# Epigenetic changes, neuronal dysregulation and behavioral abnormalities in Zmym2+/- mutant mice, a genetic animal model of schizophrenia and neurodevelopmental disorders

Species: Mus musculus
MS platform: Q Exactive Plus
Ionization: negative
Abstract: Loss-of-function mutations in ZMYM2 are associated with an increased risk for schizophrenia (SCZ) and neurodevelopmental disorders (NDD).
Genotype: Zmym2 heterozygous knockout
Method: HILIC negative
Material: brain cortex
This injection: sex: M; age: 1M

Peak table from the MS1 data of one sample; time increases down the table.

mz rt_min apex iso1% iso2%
88.988 8.07 1.3e6 - -
252.925 8.07 6.9e5 - -
96.973 8.07 2.2e5 - -
243.063 8.07 2.0e5 - -
178.973 8.07 1.8e5 - -
168.982 8.07 1.7e5 - -
140.987 8.07 1.6e5 - -
236.949 8.07 1.1e5 - -
275.089 8.07 1.1e5 - -
247.057 8.07 2.5e5 - -
73.029 8.07 2.5e5 - -
132.030 8.07 1.9e5 - -
174.041 8.07 1.7e5 - -
473.082 8.07 1.5e5 - -
324.946 8.07 1.3e5 - -
145.062 8.07 1.1e5 - -
294.881 8.08 1.0e6 - -
312.891 8.08 9.0e5 - -
229.047 8.08 4.7e5 - -
372.858 8.08 4.5e5 26 9
180.982 8.08 4.1e5 - -
235.914 8.08 3.8e5 - -
236.911 8.08 2.3e5 - -
390.869 8.08 1.7e5 - -
313.891 8.08 1.5e5 - -
296.878 8.08 1.1e5 - -
295.880 8.08 1.4e5 16 -
96.976 8.09 1.5e5 - -
76.970 8.09 7.5e5 - -
73.029 8.09 2.7e5 - -
121.030 8.09 2.5e5 - -
89.024 8.10 1.0e6 - -
130.087 8.10 1.9e5 - -
115.004 8.10 4.4e5 - -
133.014 8.10 3.3e5 - -
73.030 8.11 2.9e5 - -
76.970 8.11 9.5e5 - -
121.030 8.11 2.9e5 - -
128.035 8.12 1.4e6 - -
195.906 8.12 1.4e5 - -
194.906 8.12 7.3e5 - -
317.100 8.12 1.3e5 - -
96.009 8.13 3.0e5 - -
130.087 8.13 1.6e5 - -
123.992 8.14 1.3e5 - -
73.030 8.15 3.2e5 - -
304.087 8.16 1.0e6 17 -
226.036 8.16 4.6e5 11 -
146.046 8.17 1.3e6 5 -
94.981 8.17 1.2e6 - -
133.014 8.17 2.6e5 - -
71.014 8.17 2.4e5 - -
182.046 8.17 5.8e5 - -
122.976 8.17 4.8e5 - -
96.009 8.17 3.7e5 5 -
121.030 8.17 2.7e5 - -
241.083 8.17 2.1e5 10 -
76.970 8.17 1.2e6 - -
341.040 8.18 5.0e5 13 7
272.883 8.18 2.0e5 - -
99.009 8.19 1.2e5 - -
94.981 8.20 1.3e6 - -
89.024 8.21 9.8e5 - -
130.087 8.21 1.6e5 - -
96.960 8.22 1.2e5 - -
271.057 8.22 1.1e5 - -
76.970 8.23 1.1e6 - -
122.976 8.23 5.0e5 - -
116.929 8.23 4.7e5 - -
99.009 8.23 1.3e5 - -
96.976 8.24 1.8e5 - -
99.009 8.26 1.1e5 - -
130.087 8.26 1.6e5 - -
174.947 8.27 1.3e6 - -
116.929 8.27 5.2e5 - -
173.009 8.27 5.0e5 - -
122.976 8.27 4.9e5 - -
174.955 8.28 7.2e5 - -
123.991 8.28 1.1e5 - -
76.970 8.28 1.2e6 - -
73.030 8.29 3.3e5 - -
142.999 8.30 1.7e5 - -
130.087 8.31 1.4e5 - -
99.009 8.31 1.3e5 - -
362.051 8.32 1.2e5 - -
121.030 8.32 2.2e5 - -
130.087 8.32 1.6e5 - -
123.992 8.33 1.2e5 - -
76.970 8.34 1.0e6 - -
89.024 8.34 8.7e5 - -
122.976 8.35 5.3e5 - -
94.981 8.35 1.2e6 - -
96.976 8.35 2.1e5 - -
270.935 8.35 1.9e5 - -
121.030 8.35 2.0e5 - -
99.009 8.36 1.3e5 - -
121.030 8.38 2.0e5 - -
130.087 8.38 1.6e5 - -
76.970 8.39 1.3e6 - -
133.014 8.41 1.5e5 - -
